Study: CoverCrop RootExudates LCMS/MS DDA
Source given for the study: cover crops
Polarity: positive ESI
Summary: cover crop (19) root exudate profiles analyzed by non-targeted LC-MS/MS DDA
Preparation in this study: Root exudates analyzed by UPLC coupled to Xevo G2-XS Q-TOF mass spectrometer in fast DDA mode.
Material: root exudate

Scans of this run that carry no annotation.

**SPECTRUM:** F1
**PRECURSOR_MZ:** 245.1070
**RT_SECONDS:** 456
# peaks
93.0759	120
109.1075	154
111.0480	182
119.0891	120
129.0763	160
134.1057	67
135.0760	78
139.0751	1000
139.0835	211
140.0841	94
143.0934	147
174.1847	71
183.0763	69
185.0662	67
189.0536	74
198.0791	74
228.1180	91
230.0816	201

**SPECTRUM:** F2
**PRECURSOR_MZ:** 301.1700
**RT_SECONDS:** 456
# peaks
55.0550	21
73.0269	29
83.0842	24
91.0534	43
93.0705	35
97.0668	20
111.0464	34
111.0825	38
139.0763	1000
140.0792	53
183.1003	20

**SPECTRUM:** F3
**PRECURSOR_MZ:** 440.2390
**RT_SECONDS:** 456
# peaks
91.0532	809
108.0948	508
114.0963	589
139.1217	508
150.0437	462
153.0901	578
184.1727	578
217.0869	462
235.1282	578
245.1401	681
317.1326	489
322.8142	566
358.2032	497
359.1703	624
359.3848	485
399.1687	1000
422.2525	485
431.8882	600

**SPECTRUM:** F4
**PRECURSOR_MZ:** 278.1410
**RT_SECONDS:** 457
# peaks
83.0855	22
98.0233	34
98.0304	48
173.0506	26
178.0864	1000
179.0910	67
201.0466	652
260.1642	995
261.1616	54
261.1718	57

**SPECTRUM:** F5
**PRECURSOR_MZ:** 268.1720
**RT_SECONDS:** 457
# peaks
69.0691	172
93.0735	157
95.0508	181
107.0896	135
180.0862	158
185.1199	247
196.1220	153
199.0759	135
210.0912	132
210.1202	197
210.1287	199
225.1170	175
225.1518	177
239.1699	270
250.1520	134
253.1402	150
254.1862	153
268.1685	1000

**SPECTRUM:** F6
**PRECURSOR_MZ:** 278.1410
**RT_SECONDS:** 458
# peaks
83.0900	22
98.0253	203
100.1151	23
173.0525	37
178.0870	1000
179.0912	52
180.1005	21
180.1075	34
201.0475	830
260.1658	903
261.1712	89

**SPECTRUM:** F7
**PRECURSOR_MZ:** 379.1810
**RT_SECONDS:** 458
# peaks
105.0725	106
111.0898	104
156.0765	99
205.1208	166
255.1785	99
277.0430	99
293.0997	1000
294.1028	101
294.1139	312
295.1272	120
302.8689	101
303.1679	138
308.1220	279
308.1408	161
309.1376	355
336.1544	132
339.1208	101
361.2020	157

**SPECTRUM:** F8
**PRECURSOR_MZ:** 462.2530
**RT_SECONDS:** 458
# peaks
133.0881	585
135.0714	598
219.1791	676
235.1022	1000
288.1035	974
289.1591	805
311.1754	818
342.2010	663
359.1256	765
422.6566	728
430.2471	767
435.2903	598

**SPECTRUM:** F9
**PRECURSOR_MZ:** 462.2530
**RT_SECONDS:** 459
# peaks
89.0612	809
130.0607	606
204.9919	916
321.1235	1000
333.2027	957
338.1748	606
363.2476	809
376.1821	916
405.2296	835
421.1637	701
421.2336	696
454.2155	606

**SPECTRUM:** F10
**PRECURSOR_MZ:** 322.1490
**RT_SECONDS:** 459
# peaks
105.0716	539
130.0811	434
137.0603	618
144.0882	789
147.1191	395
149.0194	526
161.1061	553
185.0601	671
207.0787	395
220.0823	1000
223.0968	421
223.1420	355
226.1606	461
234.1288	382
259.1724	382
292.1329	382
293.1176	684
295.2495	355

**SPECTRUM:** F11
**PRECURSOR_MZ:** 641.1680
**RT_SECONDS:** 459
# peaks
207.0655	71
229.0472	1000
229.0735	363
269.0962	59
413.1213	142
435.1094	290
435.1280	120
436.1117	63

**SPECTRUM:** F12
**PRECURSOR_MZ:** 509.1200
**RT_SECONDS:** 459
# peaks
83.0887	113
95.0905	125
128.0811	166
149.0206	134
207.0662	196
210.1527	133
237.1115	139
263.0775	123
263.0905	466
265.1066	1000
265.1219	172
266.1114	122
285.1523	129
361.1601	462
397.2507	120
474.2684	115
497.2446	115
504.9933	139
